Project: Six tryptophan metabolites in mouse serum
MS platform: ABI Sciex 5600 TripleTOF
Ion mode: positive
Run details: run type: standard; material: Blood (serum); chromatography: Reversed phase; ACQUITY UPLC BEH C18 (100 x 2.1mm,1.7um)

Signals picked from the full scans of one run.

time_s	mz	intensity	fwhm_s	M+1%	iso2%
551	129.054	1.7e2	10	-	-
551	101.964	1.7e2	26	-	-
551	353.154	1.7e2	17	-	-
551	345.188	1.6e2	24	-	-
551	130.933	1.5e2	17	-	-
551	214.113	1.5e2	48	-	-
551	169.122	1.5e2	17	-	-
551	251.126	1.5e2	36	-	-
551	182.986	1.4e2	26	-	-
551	296.860	1.3e2	26	-	-
551	390.255	1.2e2	10	-	-
551	237.147	1.1e2	78	-	-
551	215.090	9.2e1	43	-	-
551	297.130	8.7e1	12	-	-
551	109.101	8.5e1	86	-	-
551	140.962	7.5e1	29	-	-
551	111.080	5.3e1	17	-	-
554	313.161	4.7e2	14	-	-
554	387.199	3.5e2	12	-	-
554	307.151	3.2e2	12	-	-
554	154.968	2.7e2	10	-	-
554	401.216	2.7e2	33	-	-
554	249.148	2.4e2	10	-	-
554	251.186	2.0e2	24	-	-
554	249.112	1.8e2	12	-	-
554	414.269	1.7e2	17	-	-
554	467.323	1.6e2	19	-	-
554	237.867	1.5e2	24	-	-
554	368.269	1.5e2	31	-	-
554	136.112	1.4e2	38	-	-
554	243.885	1.4e2	48	-	-
554	272.156	1.4e2	24	-	-
554	171.063	1.3e2	12	-	-
554	89.505	1.3e2	12	-	-
554	186.982	1.2e2	38	-	-
554	178.123	1.0e2	26	-	-
554	219.100	8.5e1	24	-	-
554	263.900	6.2e1	29	-	-
556	139.076	5.5e1	19	-	-
558	294.863	1.1e2	24	-	-
558	233.115	8.2e1	55	-	-
558	87.937	5.2e1	17	-	-
561	417.166	3.3e2	14	-	-
561	303.121	3.0e2	10	-	-
561	341.095	1.6e2	19	-	-
561	289.130	1.5e2	24	-	-
561	193.121	1.2e2	40	-	-
561	287.146	1.2e2	26	-	-
561	207.100	1.1e2	71	-	-
561	251.162	1.1e2	26	-	-
561	249.185	1.1e2	21	-	-
561	505.335	9.4e1	33	-	-
561	223.989	9.4e1	38	-	-
561	252.160	9.1e1	43	-	-
561	283.116	7.7e1	21	-	-
561	167.106	7.6e1	14	-	-
561	135.081	6.0e1	14	-	-
563	145.930	4.0e2	43	-	-
563	783.574	3.4e2	10	-	-
563	525.367	3.2e2	12	-	-
563	305.161	3.0e2	24	-	-
563	172.977	3.0e2	17	-	-
563	387.235	2.9e2	26	-	-
563	191.104	2.9e2	10	-	-
563	293.173	2.8e2	17	-	-
563	239.165	2.1e2	10	-	-
563	256.078	2.0e2	26	-	-
563	337.224	2.0e2	12	-	-
563	355.175	1.9e2	14	-	-
563	297.170	1.6e2	17	-	-
563	807.571	1.5e2	12	-	-
563	112.006	1.5e2	21	-	-
563	301.136	1.4e2	33	-	-
563	249.143	1.4e2	17	-	-
563	115.075	1.2e2	33	-	-
563	848.544	1.2e2	31	-	-
563	426.309	1.1e2	36	-	-
563	69.044	1.1e2	69	-	-
563	67.522	1.1e2	24	-	-
563	245.079	1.0e2	50	-	-
563	205.086	7.7e1	14	-	-
563	360.209	7.6e1	10	-	-
563	199.131	7.6e1	26	-	-
563	52.006	4.4e1	24	-	-
566	321.133	8.5e1	14	-	-
566	349.182	6.5e1	14	-	-
568	181.083	6.0e1	17	-	-
570	299.182	5.3e1	31	-	-
573	222.147	3.0e2	12	-	-
573	295.855	1.4e2	33	-	-
573	195.100	1.3e2	71	-	-
573	307.154	1.2e2	17	-	-
573	309.168	1.1e2	33	-	-
573	323.148	9.9e1	62	-	-
573	155.106	9.3e1	38	-	-
573	277.107	9.2e1	31	-	-
573	161.012	8.7e1	21	-	-
573	412.291	7.0e1	17	-	-
573	76.486	5.3e1	12	-	-
575	162.076	6.7e2	221	-	-
575	409.282	3.9e2	12	-	-
575	133.928	3.2e2	52	-	-
575	81.937	2.4e2	133	-	-
575	239.089	2.4e2	48	-	-
575	234.098	2.1e2	17	-	-
575	281.137	2.0e2	19	-	-
575	355.111	1.9e2	14	-	-
575	395.262	1.9e2	33	-	-
575	221.115	1.8e2	31	-	-
575	453.303	1.4e2	17	-	-
575	111.010	1.3e2	24	-	-
575	293.138	1.1e2	14	-	-
575	182.984	1.1e2	36	-	-
575	396.263	1.1e2	31	-	-
575	174.955	1.1e2	33	-	-
575	165.090	1.0e2	14	-	-
575	356.281	1.0e2	26	-	-
575	155.069	1.0e2	169	-	-
575	285.280	9.1e1	24	-	-
575	201.075	7.6e1	14	-	-
575	215.087	5.9e1	19	-	-
575	70.991	5.2e1	14	-	-
577	350.066	2.3e2	10	-	-
577	197.116	9.4e1	36	-	-
577	223.134	6.5e1	21	-	-
577	91.504	4.0e1	14	-	-
580	481.262	8.6e1	40	-	-
580	525.366	7.4e1	14	-	-
580	214.917	7.0e1	24	-	-
582	368.266	7.7e1	24	-	-
585	782.565	1.9e2	31	-	-
585	156.042	1.4e2	17	-	-
585	253.909	1.2e2	26	-	-
585	195.136	9.6e1	29	-	-
585	230.890	9.0e1	19	-	-
585	120.968	8.4e1	38	-	-
585	441.209	8.0e1	26	-	-
585	139.074	6.7e1	17	-	-
585	352.234	5.0e1	26	-	-
585	90.489	4.7e1	17	-	-
587	369.193	4.4e2	12	-	-
587	255.059	4.2e2	12	-	-
587	269.136	2.7e2	43	-	-
587	271.115	2.6e2	14	-	-
587	453.309	2.5e2	12	-	-
587	327.144	2.3e2	12	-	-
587	760.578	2.1e2	10	-	-
587	397.187	2.1e2	40	-	-
587	140.996	1.7e2	12	-	-
587	261.132	1.7e2	24	-	-
587	219.899	1.5e2	26	-	-
587	251.125	1.3e2	29	-	-
587	59.049	1.3e2	24	-	-
587	140.961	1.2e2	38	-	-
587	100.111	9.7e1	21	-	-
587	181.121	8.7e1	26	-	-
587	167.917	8.4e1	33	-	-
589	307.187	1.4e2	24	-	-
589	283.155	7.4e1	24	-	-
589	54.497	6.8e1	45	-	-
589	185.923	6.7e1	24	-	-
592	251.166	8.2e1	31	-	-
592	293.137	6.7e1	14	-	-
594	393.212	2.0e2	19	-	-
594	279.159	1.4e2	62	-	-
594	245.099	1.0e2	50	-	-
594	225.147	8.6e1	33	-	-
594	183.963	8.5e1	24	-	-
594	369.353	8.4e1	33	-	-
594	253.182	8.2e1	14	-	-
594	371.316	8.1e1	14	-	-
594	265.178	7.8e1	24	-	-
594	385.180	5.4e1	19	-	-
596	113.963	6.3e2	501	-	-
596	237.110	4.4e2	10	-	-
596	357.189	2.6e2	21	-	-
596	55.012	2.2e2	17	-	-
596	429.245	1.7e2	21	-	-
596	547.346	1.6e2	26	-	-
596	123.098	1.4e2	36	-	-
596	82.014	1.4e2	12	-	-
596	167.106	1.3e2	14	-	-
596	235.169	1.3e2	40	-	-
596	56.942	1.1e2	29	-	-
596	153.053	1.1e2	69	-	-
596	134.081	1.0e2	29	-	-
596	201.074	9.7e1	24	-	-
596	130.159	9.4e1	26	-	-
596	367.209	7.9e1	50	-	-
599	315.178	6.7e2	59	27	-
599	140.068	6.4e2	363	-	-
599	780.555	5.5e2	19	67	-
599	329.156	4.8e2	12	-	-
599	110.960	4.1e2	10	-	-
599	309.205	3.6e2	14	-	-
599	806.569	3.1e2	12	-	-
599	784.583	2.9e2	12	-	-
599	274.170	2.8e2	12	-	-
599	459.256	2.5e2	21	-	-
599	383.204	2.3e2	36	-	-
599	295.153	2.1e2	21	-	-
599	235.130	1.8e2	31	-	-
599	256.080	1.8e2	52	-	-
599	237.865	1.6e2	36	-	-
599	227.128	1.3e2	19	-	-
599	223.987	1.3e2	24	-	-
599	70.991	1.2e2	14	-	-
599	225.110	1.1e2	71	-	-
599	226.911	1.1e2	24	-	-
599	330.198	1.1e2	21	-	-
599	291.861	9.9e1	21	-	-
599	291.156	9.2e1	36	-	-
599	178.124	8.8e1	14	-	-
599	186.981	8.0e1	33	-	-
599	76.487	7.6e1	14	-	-
599	153.091	7.2e1	36	-	-
599	205.085	6.3e1	24	-	-
601	204.100	7.8e1	14	-	-
606	183.136	6.7e2	7	-	-
606	253.142	1.8e2	12	-	-
606	437.234	1.7e2	81	-	-
606	341.161	1.1e2	17	-	-
606	169.122	8.7e1	26	-	-
606	262.859	6.8e1	36	-	-
608	285.131	6.7e2	12	-	-
608	335.126	6.5e2	102	25	-
608	215.087	3.6e2	12	-	-
608	313.147	3.2e2	19	-	-
608	385.221	3.2e2	14	-	-
608	114.970	2.9e2	26	-	-
608	277.141	2.5e2	19	-	-
608	520.343	2.2e2	12	-	-
608	481.269	2.1e2	29	-	-
608	193.121	1.8e2	36	-	-
608	123.965	1.7e2	36	-	-
608	395.266	1.6e2	21	-	-
608	119.086	1.5e2	14	-	-
608	785.589	1.5e2	14	-	-
608	349.191	1.5e2	33	-	-
608	69.010	1.5e2	31	-	-
608	253.909	1.5e2	14	-	-
608	148.932	1.4e2	14	-	-
608	355.111	1.3e2	33	-	-
608	80.049	1.3e2	171	-	-
608	393.208	1.2e2	12	-	-
608	263.161	1.1e2	29	-	-
608	392.818	8.1e1	31	-	-
608	174.956	8.0e1	26	-	-
611	505.332	3.5e2	17	-	-
611	313.140	2.8e2	17	-	-
611	302.167	2.8e2	17	-	-
611	365.198	2.6e2	17	-	-
611	356.280	1.8e2	12	-	-
611	139.111	1.8e2	14	-	-
611	137.964	1.6e2	69	-	-
611	239.125	1.6e2	43	-	-
611	139.987	1.6e2	14	-	-
611	151.111	1.5e2	12	-	-
611	177.090	1.1e2	26	-	-
611	243.885	1.1e2	31	-	-
611	211.170	1.0e2	43	-	-
615	367.270	3.2e2	21	-	-
618	225.913	1.6e2	133	-	-
618	368.268	1.5e2	21	-	-
618	311.147	1.4e2	12	-	-
618	275.166	1.3e2	29	-	-
618	293.853	1.3e2	24	-	-
618	205.086	1.1e2	12	-	-
618	140.995	1.1e2	12	-	-
618	183.064	1.0e2	45	-	-
618	291.157	9.1e1	17	-	-
618	226.181	7.8e1	21	-	-
618	113.060	5.5e1	12	-	-
620	389.251	9.6e2	26	-	-
620	122.964	7.9e2	535	-	-
620	343.173	5.2e2	21	-	-
620	475.289	4.0e2	21	-	-
620	53.844	2.9e2	10	-	-
620	327.143	2.6e2	10	-	-
620	303.884	2.5e2	48	-	-
620	283.177	2.3e2	17	-	-
620	332.211	2.3e2	59	-	-
620	184.886	1.9e2	17	-	-
620	102.091	1.9e2	29	-	-
620	239.163	1.8e2	14	-	-
620	384.298	1.7e2	12	-	-
620	309.129	1.6e2	26	-	-
620	410.276	1.6e2	19	-	-
620	125.963	1.4e2	76	-	-
620	187.924	1.3e2	19	-	-
620	276.119	1.1e2	17	-	-
620	181.122	1.1e2	26	-	-
620	351.175	9.8e1	21	-	-
620	300.875	9.1e1	12	-	-
623	299.110	3.4e2	19	-	-
623	351.239	1.7e2	57	-	-
623	445.242	8.3e1	24	-	-
623	325.161	8.3e1	26	-	-
625	73.028	4.5e2	12	-	-
625	262.050	3.6e2	10	-	-
625	135.066	1.9e2	12	-	-
625	403.189	1.9e2	36	-	-
625	245.100	1.7e2	14	-	-
625	208.154	1.5e2	12	-	-
625	213.888	8.9e1	29	-	-
627	387.199	3.2e2	17	-	-
627	261.131	2.0e2	21	-	-
627	186.978	1.9e2	12	-	-
627	484.356	1.9e2	17	-	-
627	432.272	1.7e2	12	-	-
627	287.147	1.6e2	26	-	-
627	337.221	1.6e2	33	-	-
627	398.760	1.4e2	19	-	-
627	123.080	1.4e2	29	-	-
627	295.151	1.2e2	26	-	-
627	201.073	1.1e2	38	-	-
627	281.174	1.1e2	29	-	-
627	278.896	1.0e2	38	-	-
627	527.296	9.9e1	57	-	-
627	82.014	8.4e1	29	-	-
627	295.852	6.9e1	24	-	-
630	425.168	3.2e2	21	-	-
630	390.258	2.5e2	26	-	-
630	235.129	1.6e2	19	-	-
630	372.102	1.6e2	14	-	-
630	267.158	1.6e2	38	-	-
630	426.311	1.6e2	31	-	-
630	249.146	1.5e2	19	-	-
630	517.301	1.4e2	40	-	-
630	272.879	1.0e2	14	-	-
630	167.916	7.8e1	24	-	-
630	441.211	7.5e1	24	-	-
630	157.122	6.7e1	24	-	-
630	70.991	5.8e1	31	-	-
632	392.290	3.4e2	36	-	-
632	383.208	3.2e2	14	-	-
632	323.148	2.8e2	12	-	-
632	109.101	2.2e2	10	-	-
632	484.348	2.0e2	17	-	-
632	536.166	1.9e2	38	-	-
632	237.147	1.6e2	17	-	-
632	283.152	1.6e2	14	-	-
632	301.142	1.4e2	24	-	-
632	221.153	1.3e2	43	-	-
632	140.961	1.3e2	14	-	-
632	219.897	1.2e2	50	-	-
632	445.121	1.2e2	17	-	-
632	473.275	1.0e2	17	-	-
634	151.075	5.0e2	12	-	-
634	233.151	2.4e2	14	-	-
634	107.085	1.3e2	14	-	-
637	55.008	3.0e2	48	-	-
637	56.049	1.3e2	86	-	-
637	223.133	8.1e1	24	-	-
642	266.172	1.1e3	10	20	-
642	244.191	1.1e3	10	-	-
642	257.136	8.6e2	14	-	-
642	352.236	1.3e2	26	-	-
642	459.257	1.1e2	12	-	-
642	183.963	6.2e1	24	-	-
642	79.021	5.8e1	33	-	-
642	216.128	5.0e1	14	-	-
644	67.021	3.8e2	252	-	-
644	227.090	3.7e2	10	-	-
644	313.144	3.0e2	26	-	-
644	525.363	2.8e2	12	-	-
644	261.111	2.0e2	10	-	-
644	341.096	1.6e2	93	-	-
644	325.202	1.5e2	17	-	-
644	297.168	1.4e2	12	-	-
644	274.172	1.4e2	10	-	-
644	583.406	1.3e2	38	-	-
644	101.059	1.2e2	59	-	-
644	120.968	1.2e2	69	-	-
644	247.893	1.1e2	100	-	-
644	148.933	1.0e2	74	-	-
644	299.185	9.5e1	12	-	-
644	520.340	9.4e1	10	-	-
644	69.045	6.8e1	14	-	-
649	236.163	6.6e2	17	-	-
649	174.961	5.3e2	14	-	-
649	214.181	2.7e2	14	-	-
651	337.229	2.9e2	17	-	-
651	349.194	2.1e2	17	-	-
651	311.146	1.7e2	26	-	-
651	785.591	1.4e2	17	-	-
651	499.206	1.0e2	36	-	-
651	410.279	9.6e1	29	-	-
651	169.122	8.9e1	36	-	-
653	309.227	3.7e2	14	-	-
653	289.122	2.7e2	10	-	-
653	369.193	2.5e2	14	-	-
653	275.891	2.5e2	26	-	-
653	293.196	2.4e2	62	-	-
653	356.279	2.2e2	10	-	-
653	316.182	1.9e2	33	-	-
653	351.178	1.5e2	14	-	-
653	230.890	1.3e2	26	-	-
653	127.975	1.2e2	33	-	-
653	360.208	1.1e2	14	-	-
